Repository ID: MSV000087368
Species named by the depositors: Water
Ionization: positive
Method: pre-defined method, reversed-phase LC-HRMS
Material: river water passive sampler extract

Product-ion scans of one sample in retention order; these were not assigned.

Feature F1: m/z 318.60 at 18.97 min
55.0534(41.9%); 67.0518(57.7%); 98.9833(73.3%); 109.0951(62.8%); 109.0994(75.9%); 135.0403(53.1%); 161.0905(93.2%); 161.0958(75.2%); 186.2141(46.5%); 186.2179(95.6%); 186.2237(49.5%); 232.0731(40.4%); 311.1671(52.0%); 312.3221(49.9%); 312.3296(41.9%); 312.3519(51.6%); 312.3593(100.0%); 312.3668(52.8%)

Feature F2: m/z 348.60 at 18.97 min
57.0693(19.4%); 98.9819(25.7%); 164.9169(19.3%); 186.9082(16.2%); 192.0948(28.3%); 192.0987(21.7%); 210.1065(100.0%); 210.1106(95.7%); 210.1187(22.9%); 324.3111(19.9%); 324.3161(36.5%); 324.3288(74.3%); 324.3363(30.2%); 325.3256(19.8%); 325.3332(17.6%); 327.0776(21.7%); 335.1186(16.9%); 340.3583(22.2%)

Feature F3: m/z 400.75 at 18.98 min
57.0682(24.0%); 69.0657(20.4%); 109.0980(24.4%); 164.9169(54.2%); 180.8908(23.4%); 184.8889(19.0%); 186.9082(25.3%); 283.2584(100.0%); 284.2682(29.0%); 309.2731(19.2%); 311.2934(24.3%); 324.3338(25.9%); 327.0776(26.3%); 383.3183(25.6%); 385.1840(29.8%); 385.2336(20.3%); 391.2386(46.8%); 399.1781(35.9%)

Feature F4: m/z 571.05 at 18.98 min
133.0818(12.7%); 164.9169(22.5%); 513.2758(10.4%); 513.3553(12.2%); 514.2176(13.4%); 515.2686(59.4%); 516.2665(14.0%); 517.2653(10.0%); 523.3011(15.5%); 531.2373(100.0%); 532.2375(23.7%); 532.2602(17.7%); 533.2323(16.7%); 539.2787(9.6%); 547.2066(34.5%); 547.2230(19.7%); 555.2916(9.6%); 557.3146(19.7%)

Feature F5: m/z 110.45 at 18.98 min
51.0219(19.7%); 53.0379(13.2%); 55.0534(36.5%); 58.0641(100.0%); 59.0718(29.4%); 62.9273(39.6%); 64.9251(9.5%); 65.0360(35.5%); 67.0530(44.1%); 77.0369(34.3%); 77.0393(27.2%); 79.0521(32.7%); 80.9720(18.8%); 81.0681(10.2%); 81.0706(11.0%); 91.0524(43.2%); 93.0417(12.2%); 93.0444(13.0%)

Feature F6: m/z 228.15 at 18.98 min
55.0523(95.7%); 57.0661(48.0%); 57.0693(96.8%); 67.0518(45.1%); 67.0541(44.9%); 77.0369(76.8%); 79.0533(67.5%); 81.0668(46.8%); 91.0511(71.8%); 91.0538(64.5%); 93.0674(100.0%); 93.0701(97.8%); 95.0853(51.2%); 105.0670(49.3%); 105.0699(57.7%); 107.0839(42.6%); 133.0980(46.8%); 215.1255(43.0%)

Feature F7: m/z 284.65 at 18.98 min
55.0523(53.2%); 57.0682(52.5%); 57.0703(63.1%); 57.0724(38.2%); 69.0681(100.0%); 83.0851(50.1%); 95.0853(39.4%); 105.0684(53.5%); 107.0810(35.3%); 107.0839(64.1%); 121.0987(38.4%); 135.1121(42.9%); 151.1102(35.3%); 164.9187(53.9%); 201.0416(63.1%); 201.0456(85.3%); 279.0873(43.1%); 279.0943(88.8%)

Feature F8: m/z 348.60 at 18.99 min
57.0682(21.2%); 58.0651(12.1%); 69.0681(19.9%); 98.9833(17.5%); 164.9187(21.8%); 192.0968(22.3%); 192.1007(22.6%); 210.1085(100.0%); 324.3186(56.0%); 324.3288(86.0%); 325.3256(15.6%); 326.9659(14.9%); 327.0725(15.1%); 327.0776(13.5%); 334.1992(12.4%); 334.2069(11.6%); 340.3557(16.6%); 340.3609(17.9%)

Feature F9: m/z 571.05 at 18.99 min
133.0834(12.8%); 164.9169(27.4%); 513.2948(12.8%); 513.3585(17.6%); 514.2144(26.0%); 515.2686(62.3%); 515.2941(31.8%); 516.2697(16.7%); 523.3108(13.4%); 525.3166(27.1%); 531.2438(100.0%); 532.2440(30.3%); 533.2323(34.2%); 547.2066(36.4%); 547.2296(40.6%); 549.2017(14.9%); 550.3340(13.6%); 557.3245(25.5%)

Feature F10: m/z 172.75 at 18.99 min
55.0534(60.7%); 57.0322(10.8%); 57.0682(14.4%); 62.9285(13.6%); 67.0530(100.0%); 70.0645(16.2%); 77.0369(27.9%); 79.0534(36.7%); 81.0681(22.7%); 83.0838(10.0%); 91.0525(34.7%); 93.0674(21.2%); 95.0839(10.5%); 105.0685(10.6%); 107.0825(12.1%); 109.0995(26.8%); 135.0404(10.5%); 135.0437(10.8%)

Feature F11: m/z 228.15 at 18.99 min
55.0513(84.1%); 55.0544(76.8%); 57.0672(91.6%); 57.0693(96.4%); 58.0630(54.5%); 67.0530(55.2%); 69.0669(50.7%); 77.0357(60.9%); 79.0521(60.9%); 88.0740(52.8%); 91.0525(100.0%); 93.0661(89.5%); 95.0826(57.8%); 102.0883(56.2%); 105.0671(62.8%); 109.0980(52.6%); 111.0406(79.4%); 119.0835(82.7%)

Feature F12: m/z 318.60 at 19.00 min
98.9833(92.5%); 109.0980(88.6%); 109.1024(85.9%); 135.0421(64.3%); 153.0683(73.3%); 154.1174(60.1%); 155.1088(66.9%); 161.0905(79.9%); 161.0941(100.0%); 161.0977(57.7%); 215.0186(56.7%); 232.0732(79.3%); 232.0775(63.4%); 251.0426(65.2%); 312.3198(86.2%); 312.3297(99.1%); 312.3570(71.8%); 312.3644(95.5%)

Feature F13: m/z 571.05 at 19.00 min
133.0818(31.5%); 164.9188(38.3%); 180.8928(19.4%); 306.8537(17.0%); 322.8214(29.3%); 513.3364(19.6%); 514.2210(34.4%); 515.2402(41.6%); 515.2657(61.2%); 516.2667(17.6%); 531.2020(17.1%); 531.2440(100.0%); 532.2411(31.2%); 533.2455(25.5%); 547.2200(36.3%); 555.3183(16.1%); 557.3082(18.6%); 561.3354(18.9%)

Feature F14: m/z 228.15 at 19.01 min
55.0523(100.0%); 55.0555(48.1%); 57.0682(81.2%); 67.0530(46.4%); 69.0669(53.0%); 77.0357(66.0%); 79.0521(50.1%); 79.0546(53.1%); 81.0681(72.2%); 88.0740(43.8%); 91.0538(64.1%); 93.0674(94.6%); 95.0839(45.5%); 105.0671(57.4%); 107.0840(41.7%); 111.0406(42.0%); 119.0820(44.6%); 215.1215(51.3%)

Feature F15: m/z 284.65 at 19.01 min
57.0682(100.0%); 81.0681(53.7%); 93.0674(43.5%); 93.0702(56.7%); 95.0826(41.8%); 105.0656(44.8%); 105.0685(59.4%); 107.0840(53.8%); 109.0966(52.7%); 133.0964(50.6%); 164.9206(46.0%); 201.0377(51.6%); 201.0417(90.0%); 250.9648(45.4%); 267.0004(43.3%); 278.0940(42.0%); 279.0827(50.6%); 279.0945(79.7%)

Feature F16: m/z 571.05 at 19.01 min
133.0818(46.4%); 164.9188(41.2%); 177.1083(25.7%); 180.8928(27.7%); 513.3555(19.3%); 514.2210(67.4%); 515.2434(41.0%); 515.2593(73.6%); 523.2950(21.0%); 527.3458(20.3%); 531.2311(100.0%); 532.2378(28.5%); 533.2325(23.8%); 537.3411(29.2%); 547.2102(29.1%); 547.2299(33.5%); 547.3448(24.5%); 557.3182(23.4%)

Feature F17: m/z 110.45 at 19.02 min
51.0220(15.2%); 55.0534(45.4%); 58.0641(100.0%); 59.0718(30.2%); 62.9274(41.1%); 64.9264(9.7%); 65.0373(31.2%); 65.0418(7.9%); 66.0316(7.6%); 67.0519(29.7%); 69.0425(7.6%); 77.0370(36.2%); 79.0522(21.7%); 80.9721(14.0%); 81.0682(9.4%); 91.0526(38.0%); 93.0418(14.1%); 93.0459(9.2%)

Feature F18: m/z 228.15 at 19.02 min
55.0524(77.4%); 55.0545(100.0%); 57.0672(85.1%); 57.0693(90.9%); 67.0508(57.1%); 67.0531(66.1%); 77.0357(83.0%); 79.0522(52.3%); 79.0547(57.8%); 81.0694(57.8%); 91.0499(54.1%); 91.0526(75.6%); 93.0675(66.3%); 105.0686(67.3%); 119.0836(64.1%); 155.0688(66.6%); 165.0542(51.6%); 204.0767(52.8%)

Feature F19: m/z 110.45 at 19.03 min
51.0220(19.3%); 51.0240(10.7%); 55.0170(9.2%); 55.0534(30.9%); 58.0641(100.0%); 59.0718(26.9%); 62.9274(38.1%); 64.9252(11.2%); 65.0373(31.2%); 67.0519(23.5%); 67.0542(21.2%); 77.0370(33.0%); 79.0535(23.9%); 80.9734(14.3%); 81.0669(9.7%); 81.0694(11.5%); 91.0526(29.3%); 93.0432(13.2%)

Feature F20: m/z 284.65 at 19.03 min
57.0672(74.3%); 57.0693(100.0%); 69.0682(36.6%); 81.0656(37.6%); 93.0675(36.6%); 95.0840(39.2%); 107.0826(34.7%); 149.0176(58.0%); 149.0210(62.1%); 164.9171(48.1%); 164.9225(54.1%); 201.0439(69.9%); 201.0498(54.1%); 278.0872(56.8%); 278.0942(53.0%); 278.1012(39.6%); 279.0924(77.4%); 279.0970(42.3%)

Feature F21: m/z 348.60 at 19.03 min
57.0683(10.9%); 98.9820(16.1%); 164.9153(19.7%); 186.9104(17.1%); 192.0970(25.8%); 203.0492(11.9%); 210.1048(100.0%); 211.1132(18.7%); 246.1843(11.5%); 310.3484(17.7%); 324.3267(51.1%); 325.3286(14.8%); 326.9663(13.8%); 327.0780(18.4%); 334.1920(41.1%); 334.2023(68.5%); 335.2065(12.7%); 340.3562(16.9%)

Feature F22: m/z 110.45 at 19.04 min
51.0210(21.5%); 53.0369(7.5%); 55.0534(34.8%); 58.0641(100.0%); 59.0718(26.5%); 62.9274(38.3%); 64.9252(11.2%); 65.0372(33.0%); 67.0530(38.1%); 77.0369(40.7%); 79.0522(28.5%); 80.9721(17.1%); 80.9746(11.4%); 81.0668(10.3%); 81.0694(10.0%); 91.0525(38.0%); 93.0417(15.5%); 93.0444(12.2%)

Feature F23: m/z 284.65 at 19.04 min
57.0682(100.0%); 81.0668(40.0%); 81.0694(40.9%); 95.0840(38.4%); 95.0867(48.7%); 109.1025(54.8%); 119.0820(42.7%); 119.0851(37.2%); 121.0988(44.7%); 147.1146(43.6%); 164.9152(45.4%); 164.9188(37.5%); 171.9215(43.6%); 201.0437(75.7%); 278.0940(70.3%); 278.0987(52.9%); 279.0851(40.2%); 279.0969(55.4%)

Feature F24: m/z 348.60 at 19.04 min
57.0693(11.5%); 69.0670(10.2%); 98.9819(13.8%); 119.0820(12.4%); 164.9170(21.0%); 186.9083(9.1%); 192.0969(20.3%); 203.0491(9.4%); 210.1087(100.0%); 211.1069(10.7%); 324.3290(41.3%); 325.3233(10.7%); 326.9661(14.3%); 327.0753(21.7%); 334.1995(62.4%); 335.1317(14.9%); 335.1985(15.0%); 340.3586(18.9%)

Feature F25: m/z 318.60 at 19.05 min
57.0693(51.9%); 69.0670(44.1%); 81.0706(45.0%); 98.9819(51.7%); 109.0951(54.2%); 109.0995(64.9%); 135.0421(67.8%); 153.0631(49.0%); 153.0683(58.4%); 154.1192(45.6%); 161.0959(67.6%); 204.0826(49.2%); 232.0754(69.1%); 312.3224(62.4%); 312.3273(60.8%); 312.3323(62.6%); 312.3596(100.0%); 313.3577(64.6%)

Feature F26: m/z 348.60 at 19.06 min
57.0682(30.2%); 164.9170(44.5%); 192.0950(27.9%); 210.1087(100.0%); 324.3239(75.7%); 324.3315(57.2%); 325.3233(19.5%); 325.3284(19.8%); 325.3335(26.2%); 334.1892(31.4%); 334.1944(60.9%); 334.2021(88.9%); 334.2149(26.4%); 335.1985(28.7%); 335.2037(27.9%); 340.3456(24.5%); 340.3534(33.7%); 340.3586(20.9%)

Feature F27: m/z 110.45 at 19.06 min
51.0220(20.8%); 53.0379(8.3%); 55.0523(41.6%); 57.0672(8.1%); 58.0641(100.0%); 59.0718(32.4%); 62.9274(44.5%); 64.9252(10.3%); 65.0372(37.8%); 67.0530(41.4%); 69.0681(11.3%); 77.0369(38.4%); 79.0521(31.3%); 80.9721(19.6%); 81.0668(9.3%); 81.0694(8.8%); 91.0525(38.0%); 93.0417(13.4%)

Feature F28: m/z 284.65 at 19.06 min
55.0523(46.7%); 57.0682(100.0%); 67.0542(44.7%); 69.0681(56.4%); 71.0834(98.0%); 81.0681(69.8%); 95.0839(59.8%); 107.0840(45.9%); 119.0820(57.9%); 121.1019(44.9%); 133.0997(65.2%); 135.1188(45.9%); 164.9170(55.3%); 169.9192(79.3%); 201.0397(86.5%); 278.0987(98.4%); 279.0898(63.4%); 279.0992(59.4%)

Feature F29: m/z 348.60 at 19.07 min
57.0682(14.0%); 91.0512(12.8%); 98.9833(25.1%); 164.9206(25.1%); 192.0950(27.1%); 192.1028(22.2%); 203.0491(13.2%); 210.1107(100.0%); 211.1110(15.9%); 246.1842(15.5%); 324.3315(67.3%); 325.3208(12.9%); 326.9636(19.1%); 327.0804(14.7%); 334.2021(58.2%); 335.1214(16.6%); 335.2114(25.9%); 340.3585(28.0%)

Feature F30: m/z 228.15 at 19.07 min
55.0523(89.7%); 57.0682(84.9%); 67.0530(70.4%); 77.0345(55.4%); 77.0369(89.2%); 79.0521(66.1%); 81.0681(100.0%); 81.0706(42.3%); 91.0512(81.0%); 91.0538(70.1%); 93.0675(98.2%); 95.0839(50.2%); 95.0867(46.6%); 105.0671(60.3%); 105.0700(45.5%); 119.0820(59.9%); 119.0851(42.3%); 215.1257(50.4%)

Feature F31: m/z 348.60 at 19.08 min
57.0682(14.9%); 73.0449(12.3%); 98.9833(17.2%); 109.0995(13.4%); 164.9188(15.3%); 192.0989(20.8%); 203.0531(17.6%); 210.1087(100.0%); 211.1131(12.7%); 324.3264(47.1%); 325.3309(18.1%); 326.9636(16.6%); 327.0804(14.3%); 334.2021(68.2%); 335.1240(14.4%); 335.1960(15.2%); 335.2088(13.7%); 340.3611(17.4%)

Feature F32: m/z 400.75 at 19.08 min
73.0449(27.1%); 89.0583(26.6%); 109.1010(25.3%); 133.0835(21.6%); 164.9152(42.7%); 164.9188(50.8%); 164.9242(47.5%); 180.8928(34.7%); 283.2610(100.0%); 284.2636(22.9%); 284.2684(20.1%); 311.2886(29.5%); 311.2936(23.5%); 324.3214(20.0%); 385.2366(34.0%); 391.2444(36.2%); 391.2499(28.3%); 399.1728(22.5%)

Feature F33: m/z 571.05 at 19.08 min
133.0835(22.7%); 164.9206(44.0%); 180.8872(30.3%); 513.3556(24.2%); 514.2243(63.4%); 515.2148(24.8%); 515.2307(28.2%); 515.2626(39.7%); 525.3427(21.3%); 531.2247(70.2%); 531.2474(72.2%); 532.2411(24.5%); 533.2294(19.7%); 547.1938(22.2%); 547.2234(36.2%); 559.2653(28.3%); 559.2852(100.0%); 560.2817(21.7%)

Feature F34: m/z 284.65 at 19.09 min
55.0534(39.0%); 57.0682(75.3%); 57.0735(51.6%); 69.0669(41.9%); 69.0693(41.5%); 83.0838(52.9%); 121.1003(53.6%); 164.9170(43.9%); 169.9210(53.8%); 171.9196(47.6%); 201.0437(100.0%); 201.0497(60.6%); 267.0027(38.8%); 278.0916(40.4%); 278.0987(49.9%); 279.0921(44.4%); 279.0968(75.8%); 279.1015(53.0%)

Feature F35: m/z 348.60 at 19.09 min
57.0682(13.9%); 98.9819(28.6%); 109.1010(14.3%); 164.9152(22.5%); 192.0988(24.7%); 203.0491(20.4%); 210.1087(100.0%); 324.3239(65.4%); 325.3309(17.5%); 326.9610(19.1%); 326.9712(15.3%); 327.0752(18.9%); 327.0879(16.8%); 331.2164(16.4%); 332.3287(14.4%); 334.2020(60.4%); 340.3559(22.0%); 345.2344(15.0%)

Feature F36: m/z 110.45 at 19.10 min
51.0220(19.2%); 53.0369(8.4%); 55.0169(6.3%); 55.0523(27.7%); 58.0641(100.0%); 59.0707(29.9%); 62.9274(37.1%); 64.9252(14.6%); 65.0372(39.6%); 67.0519(29.9%); 69.0669(9.5%); 77.0369(28.2%); 79.0521(21.3%); 80.9708(13.3%); 80.9733(18.1%); 81.0681(10.1%); 91.0525(32.8%); 93.0417(17.5%)

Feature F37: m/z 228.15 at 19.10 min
55.0523(90.4%); 57.0693(77.9%); 58.0641(42.4%); 67.0507(40.4%); 67.0542(51.5%); 69.0693(48.7%); 77.0381(66.0%); 79.0521(62.0%); 81.0668(48.7%); 81.0694(63.6%); 91.0538(66.5%); 93.0675(100.0%); 95.0853(48.6%); 105.0671(52.6%); 107.0840(43.0%); 109.0980(46.0%); 109.1010(45.3%); 215.1256(43.0%)

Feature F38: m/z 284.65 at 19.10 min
55.0534(84.8%); 57.0672(87.7%); 57.0704(100.0%); 69.0669(50.1%); 71.0834(57.1%); 81.0681(44.5%); 83.0826(58.5%); 164.9152(51.5%); 164.9206(51.4%); 169.9192(50.6%); 201.0417(49.9%); 201.0457(55.9%); 201.0517(78.8%); 250.9625(42.7%); 278.0916(48.3%); 278.0963(63.7%); 279.0921(56.0%); 279.0992(44.0%)

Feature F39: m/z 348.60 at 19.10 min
98.9805(27.9%); 98.9875(19.4%); 164.9134(20.1%); 164.9206(27.9%); 186.9083(17.9%); 192.0950(23.4%); 192.0988(24.2%); 210.1107(100.0%); 324.3214(45.6%); 324.3264(54.3%); 325.3258(18.8%); 327.0727(25.3%); 327.0778(31.9%); 327.0854(25.0%); 334.1995(51.0%); 334.2123(31.3%); 335.1240(19.4%); 340.3585(34.7%)

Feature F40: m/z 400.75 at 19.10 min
109.0995(18.2%); 164.9170(41.5%); 164.9206(41.4%); 164.9242(27.4%); 164.9278(24.8%); 180.8985(19.7%); 186.9102(21.6%); 283.2562(60.4%); 283.2610(100.0%); 311.2961(18.4%); 324.3163(31.5%); 324.3239(20.2%); 375.2453(22.3%); 375.2589(22.9%); 385.2310(21.5%); 391.2305(18.8%); 391.2360(18.4%); 391.2444(36.8%)

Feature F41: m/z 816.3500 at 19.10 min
89.0569(58.4%); 133.0835(100.0%); 177.1102(61.7%); 459.2781(53.3%); 503.3035(49.1%); 644.5025(88.1%); 645.5043(28.2%); 649.4372(51.6%); 649.4586(69.9%); 650.4500(21.2%); 665.4074(36.1%); 665.4291(40.2%); 666.4181(23.0%); 688.5233(70.2%); 689.5219(31.3%); 693.4717(48.5%); 694.4628(22.5%); 709.4477(32.2%)

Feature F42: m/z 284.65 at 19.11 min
57.0661(57.6%); 57.0693(42.6%); 69.0681(31.3%); 69.0704(24.1%); 81.0668(23.9%); 107.0811(28.2%); 107.0854(26.7%); 109.0980(33.4%); 149.0140(24.7%); 149.0191(100.0%); 149.0226(82.1%); 169.9192(28.8%); 169.9229(23.2%); 201.0457(48.7%); 278.0963(27.0%); 278.1010(30.3%); 279.0898(33.7%); 279.0945(37.6%)

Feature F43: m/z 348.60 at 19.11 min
98.9819(21.9%); 109.1024(15.5%); 164.9188(33.6%); 192.0949(20.9%); 192.1047(22.7%); 203.0511(15.4%); 210.1086(100.0%); 304.2649(14.7%); 324.3239(41.9%); 325.3283(13.3%); 326.9686(17.8%); 327.0828(21.5%); 334.1994(35.7%); 334.2379(15.2%); 335.1265(13.6%); 335.2062(15.4%); 340.3585(30.5%); 343.2237(13.5%)

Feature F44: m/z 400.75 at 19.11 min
81.0668(26.4%); 89.0596(21.2%); 109.0995(21.5%); 135.1122(22.4%); 164.9170(59.8%); 164.9260(32.5%); 180.8947(21.7%); 186.9083(22.0%); 283.2609(100.0%); 311.2960(22.8%); 375.2453(22.7%); 375.2507(28.7%); 385.2393(21.5%); 391.2332(32.0%); 391.2415(35.2%); 391.2526(28.4%); 391.2582(22.9%); 399.1867(23.7%)

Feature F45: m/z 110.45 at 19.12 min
51.0220(17.0%); 55.0523(27.8%); 58.0641(100.0%); 59.0718(25.8%); 62.9274(43.1%); 64.9252(9.5%); 65.0372(31.2%); 66.0316(6.3%); 67.0530(23.0%); 69.0693(6.0%); 77.0357(24.9%); 79.0534(20.6%); 80.9721(15.4%); 81.0681(8.6%); 81.0706(7.8%); 91.0511(25.9%); 91.0538(28.5%); 93.0431(16.2%)

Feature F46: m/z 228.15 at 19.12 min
55.0523(74.4%); 55.0544(94.4%); 57.0672(98.8%); 57.0693(100.0%); 67.0507(56.6%); 69.0693(67.8%); 77.0369(76.8%); 79.0534(56.0%); 81.0668(58.7%); 81.0694(52.3%); 83.0480(54.4%); 91.0511(45.6%); 91.0538(46.7%); 93.0688(90.8%); 93.0729(47.9%); 95.0839(44.0%); 105.0671(61.9%); 120.0506(48.5%)

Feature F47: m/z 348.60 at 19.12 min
57.0682(18.5%); 98.9819(29.9%); 123.1138(19.4%); 164.9188(24.0%); 184.8871(15.0%); 192.0969(22.2%); 192.1008(28.7%); 203.0491(20.8%); 210.1086(100.0%); 211.1171(21.3%); 324.3239(41.1%); 327.0727(19.3%); 327.0803(26.4%); 331.2163(15.4%); 334.2020(15.7%); 335.1239(20.0%); 340.3559(21.5%); 340.3611(15.9%)

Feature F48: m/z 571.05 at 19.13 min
164.9170(16.4%); 180.8909(11.2%); 511.3314(9.8%); 513.3428(11.7%); 514.2210(10.7%); 515.2529(18.2%); 519.1958(8.3%); 529.3303(10.3%); 531.2408(33.1%); 532.2476(11.1%); 533.2487(8.3%); 535.2248(9.4%); 547.2134(12.8%); 547.2332(10.7%); 559.2885(100.0%); 560.2882(34.2%); 561.2822(14.6%)

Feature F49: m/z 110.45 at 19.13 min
51.0219(17.9%); 53.0389(8.5%); 55.0513(22.7%); 55.0534(35.3%); 58.0641(100.0%); 59.0718(33.8%); 62.9273(42.1%); 64.9263(11.1%); 65.0372(32.8%); 67.0530(30.6%); 67.0553(16.0%); 69.0692(9.6%); 77.0381(32.6%); 79.0521(23.6%); 80.9720(18.8%); 81.0693(12.1%); 91.0524(40.2%); 93.0417(16.1%)

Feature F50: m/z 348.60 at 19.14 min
98.9805(16.1%); 164.9187(26.2%); 164.9223(15.1%); 164.9277(18.1%); 192.0948(22.6%); 203.0490(16.0%); 210.1045(55.8%); 210.1085(100.0%); 210.1146(48.5%); 210.1207(17.9%); 211.1068(17.6%); 324.3161(25.2%); 324.3212(37.5%); 324.3288(37.7%); 324.3338(30.2%); 327.0751(15.3%); 335.1187(17.5%); 340.3531(20.6%)

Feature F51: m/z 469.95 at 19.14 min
57.0671(31.9%); 89.0569(67.6%); 133.0834(59.6%); 164.9169(85.7%); 177.1101(38.5%); 180.8946(40.9%); 184.8889(48.1%); 439.2717(25.8%); 441.2982(27.6%); 443.2142(50.8%); 443.2349(49.0%); 448.2764(26.1%); 455.3093(27.1%); 457.3484(100.0%); 458.3487(52.4%); 459.1726(60.5%); 461.2716(28.2%); 465.3024(28.7%)

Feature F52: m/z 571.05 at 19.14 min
164.9241(10.8%); 180.8927(6.8%); 515.2654(16.1%); 525.3069(6.6%); 527.3327(6.7%); 531.2341(23.6%); 532.2311(7.3%); 533.2388(9.0%); 547.2296(10.2%); 559.2882(100.0%); 559.3181(13.4%); 560.2880(25.9%); 560.3145(13.9%); 561.2919(10.1%); 562.2934(10.4%)

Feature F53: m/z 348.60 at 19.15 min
98.9805(20.9%); 164.9205(18.7%); 186.9082(13.1%); 192.0968(16.1%); 203.0490(16.8%); 210.1085(100.0%); 210.1146(66.4%); 324.3237(52.5%); 324.3389(18.4%); 327.0700(14.0%); 327.0751(15.4%); 327.0801(16.0%); 327.0852(13.8%); 328.0888(14.9%); 335.1238(17.4%); 340.3506(21.2%); 340.3557(20.8%); 340.3661(17.9%)

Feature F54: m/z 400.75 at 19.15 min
164.9115(26.7%); 164.9205(60.5%); 180.8889(23.6%); 184.8870(22.3%); 186.9063(28.2%); 283.2585(63.1%); 283.2655(100.0%); 283.2726(35.3%); 283.2773(39.4%); 311.2959(21.4%); 375.2397(31.3%); 375.2478(25.7%); 375.2532(23.2%); 383.2990(23.1%); 391.2386(36.8%); 391.2441(35.9%); 391.2497(22.7%); 399.1754(23.6%)

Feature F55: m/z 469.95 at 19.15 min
89.0582(20.2%); 133.0850(37.0%); 164.9169(100.0%); 177.1120(22.1%); 180.8908(22.8%); 306.8610(27.8%); 443.1817(37.0%); 443.2054(40.8%); 443.2290(32.3%); 443.2645(20.7%); 448.2794(23.7%); 457.3514(85.3%); 458.3577(41.8%); 459.1786(74.4%); 460.1869(24.4%)

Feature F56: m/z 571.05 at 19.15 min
133.0866(5.9%); 164.9169(16.5%); 180.8908(6.2%); 184.8889(6.0%); 306.8462(6.8%); 514.2144(7.1%); 515.2654(11.3%); 531.2373(17.3%); 532.2473(5.8%); 547.2198(7.8%); 547.2362(7.3%); 557.2947(14.4%); 559.2915(100.0%); 560.2913(21.2%); 561.2919(8.7%)

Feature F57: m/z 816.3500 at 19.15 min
89.0595(38.2%); 133.0850(100.0%); 177.1101(45.8%); 459.2779(49.0%); 460.2863(16.2%); 503.3064(23.3%); 644.4844(60.8%); 644.5022(61.8%); 645.5040(25.7%); 649.4476(38.4%); 650.4460(14.8%); 665.4324(37.5%); 666.4250(19.6%); 688.5229(35.1%); 689.5325(19.4%); 693.4751(25.7%); 709.4586(17.6%)

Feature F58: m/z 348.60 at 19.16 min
98.9804(18.7%); 164.9151(24.4%); 164.9223(24.9%); 192.0928(20.1%); 192.0987(25.9%); 192.1026(17.2%); 210.1085(100.0%); 211.1067(15.8%); 324.3186(31.8%); 324.3287(43.0%); 326.9633(20.7%); 327.0699(15.0%); 327.0750(30.8%); 335.1186(15.7%); 335.1263(15.0%); 340.3479(22.0%); 340.3531(21.9%); 340.3608(26.9%)

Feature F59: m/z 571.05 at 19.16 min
89.0582(6.2%); 133.0850(7.5%); 164.9169(12.0%); 180.8946(8.5%); 306.8535(6.2%); 513.3615(6.4%); 515.2685(14.6%); 531.2339(19.8%); 531.2469(22.3%); 532.2374(6.5%); 547.2229(7.9%); 547.2393(6.8%); 559.2914(100.0%); 560.2878(22.8%); 561.2851(10.9%); 561.2984(10.1%)

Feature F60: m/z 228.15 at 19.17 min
55.0523(100.0%); 55.0544(80.9%); 57.0692(91.0%); 67.0518(65.1%); 67.0541(62.2%); 69.0681(56.1%); 77.0356(77.9%); 77.0381(68.5%); 79.0521(57.6%); 81.0693(48.1%); 83.0480(50.4%); 91.0524(66.9%); 93.0674(88.5%); 93.0701(90.7%); 95.0839(64.1%); 105.0670(59.9%); 147.1144(54.2%); 215.1255(46.3%)

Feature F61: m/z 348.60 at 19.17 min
98.9818(15.9%); 98.9846(25.3%); 164.9133(20.5%); 164.9169(21.1%); 164.9205(25.6%); 192.0948(18.9%); 192.0987(16.2%); 210.1085(100.0%); 210.1125(77.1%); 324.3135(14.9%); 324.3211(36.7%); 324.3262(49.1%); 325.3255(15.9%); 327.0724(16.4%); 327.0800(14.1%); 335.1237(14.8%); 340.3557(22.7%); 340.3660(15.4%)

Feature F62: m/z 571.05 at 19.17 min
133.0850(10.4%); 164.9169(19.4%); 164.9259(11.1%); 439.3363(7.3%); 514.2206(7.4%); 515.2590(13.9%); 515.3131(11.4%); 525.3101(8.6%); 531.2437(25.0%); 547.2197(11.3%); 547.2328(7.6%); 559.2881(100.0%); 560.2911(24.0%); 561.2851(9.7%); 561.3051(11.2%)

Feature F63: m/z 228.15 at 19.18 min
55.0513(70.7%); 55.0534(100.0%); 57.0682(85.0%); 57.0704(92.1%); 67.0507(47.4%); 67.0542(55.7%); 77.0369(78.0%); 79.0534(60.9%); 81.0668(67.7%); 91.0512(69.8%); 91.0552(48.5%); 93.0675(84.1%); 95.0826(42.6%); 102.0897(44.6%); 105.0685(43.4%); 133.0981(49.5%); 155.0686(44.2%); 215.1277(44.7%)

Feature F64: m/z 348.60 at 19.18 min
57.0693(19.4%); 73.0461(16.0%); 164.9134(15.2%); 164.9206(21.3%); 164.9260(15.3%); 192.0989(26.2%); 203.0471(15.4%); 210.1026(32.0%); 210.1066(100.0%); 324.3189(25.6%); 324.3239(37.5%); 324.3315(25.1%); 326.9686(18.4%); 327.0753(19.0%); 327.0804(15.9%); 331.2215(16.7%); 335.1266(20.8%); 340.3559(15.7%)

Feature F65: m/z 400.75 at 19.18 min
89.0583(21.1%); 133.0818(23.2%); 133.0851(23.6%); 164.9188(63.7%); 164.9224(57.1%); 180.8891(20.5%); 186.9141(24.4%); 283.2586(82.9%); 283.2633(100.0%); 283.2751(19.6%); 284.2613(25.5%); 284.2660(36.7%); 311.2986(21.1%); 327.0727(19.1%); 327.0778(22.4%); 375.2508(28.8%); 391.2416(27.1%); 399.1812(28.1%)

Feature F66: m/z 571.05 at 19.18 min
133.0851(15.4%); 164.9206(18.6%); 415.2539(10.9%); 515.2626(13.8%); 515.3168(14.9%); 531.2409(25.1%); 531.2571(35.3%); 532.2444(10.9%); 533.2326(9.8%); 547.1971(12.4%); 547.2234(13.2%); 555.3250(15.0%); 559.2587(10.7%); 559.2886(100.0%); 560.2916(30.3%); 561.2889(18.5%)

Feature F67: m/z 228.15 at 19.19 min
55.0534(76.9%); 57.0693(90.7%); 67.0507(39.5%); 77.0369(71.7%); 79.0534(59.8%); 81.0668(39.6%); 81.0694(49.6%); 91.0525(59.3%); 93.0688(100.0%); 95.0839(40.2%); 105.0685(45.3%); 107.0477(37.0%); 107.0840(49.8%); 109.0981(44.7%); 119.0835(70.3%); 120.0506(41.3%); 133.0981(44.4%); 165.0541(43.2%)

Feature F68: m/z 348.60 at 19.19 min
164.9152(18.8%); 164.9188(34.6%); 164.9242(20.2%); 192.0950(31.4%); 210.1087(100.0%); 210.1168(35.1%); 211.1110(19.9%); 324.3163(24.4%); 324.3214(41.7%); 324.3290(33.1%); 324.3340(28.1%); 327.0753(19.0%); 327.0880(23.6%); 332.3312(21.2%); 335.1214(22.5%); 340.3508(23.3%); 340.3585(29.4%); 340.3637(18.7%)

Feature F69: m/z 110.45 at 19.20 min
51.0209(18.8%); 55.0534(32.9%); 58.0641(100.0%); 59.0718(30.4%); 62.9285(44.4%); 64.9251(10.7%); 65.0372(33.9%); 66.0315(7.6%); 67.0530(33.0%); 69.0436(7.3%); 77.0369(31.9%); 79.0533(33.1%); 79.0558(14.8%); 80.9745(18.5%); 81.0668(9.9%); 81.0693(9.4%); 91.0524(37.3%); 93.0430(14.1%)

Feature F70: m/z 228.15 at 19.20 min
55.0523(100.0%); 57.0682(94.7%); 67.0518(57.0%); 69.0669(65.4%); 77.0381(93.8%); 79.0521(88.4%); 79.0546(46.9%); 81.0681(77.5%); 91.0524(77.3%); 93.0674(87.7%); 105.0670(49.5%); 105.0699(50.3%); 107.0839(73.5%); 119.0850(53.6%); 121.0616(48.4%); 145.0986(45.7%); 215.1235(63.3%); 215.1276(46.6%)

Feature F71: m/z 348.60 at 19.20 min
109.0980(18.4%); 164.9169(21.5%); 192.0948(24.8%); 203.0490(16.5%); 210.1065(100.0%); 210.1106(89.9%); 324.3212(23.8%); 324.3262(46.8%); 324.3338(30.2%); 326.9684(13.8%); 327.0725(22.2%); 327.0776(24.1%); 327.0852(25.9%); 328.0812(16.2%); 335.1187(16.3%); 335.1238(14.4%); 340.3583(25.2%); 340.3687(16.4%)

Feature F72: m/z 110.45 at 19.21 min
51.0219(20.8%); 53.0379(6.6%); 55.0169(7.3%); 55.0534(30.6%); 58.0641(100.0%); 59.0718(27.3%); 62.9273(40.8%); 64.9251(11.8%); 65.0372(22.5%); 67.0518(33.4%); 77.0356(24.9%); 77.0381(21.6%); 79.0521(24.3%); 80.9720(15.0%); 81.0681(8.3%); 81.0706(6.6%); 91.0538(34.9%); 93.0444(11.1%)

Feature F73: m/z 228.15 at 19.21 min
55.0523(92.8%); 57.0682(83.3%); 67.0530(40.2%); 77.0369(75.3%); 79.0508(62.7%); 81.0681(45.9%); 91.0498(59.7%); 91.0538(100.0%); 93.0674(78.5%); 95.0839(57.1%); 102.0897(41.8%); 105.0685(49.9%); 107.0447(40.8%); 119.0850(45.3%); 120.0520(39.0%); 145.0969(40.6%); 215.1214(45.4%); 215.1296(40.5%)

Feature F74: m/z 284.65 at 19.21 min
55.0513(40.2%); 57.0661(54.0%); 57.0703(58.7%); 67.0518(38.8%); 69.0669(37.2%); 81.0668(56.6%); 109.0995(56.8%); 121.1003(36.2%); 149.0191(36.9%); 164.9169(51.4%); 201.0436(100.0%); 201.0476(59.5%); 267.0026(37.8%); 279.0873(81.5%); 279.0943(67.6%); 281.0913(91.6%); 281.0984(61.4%); 282.2788(38.5%)
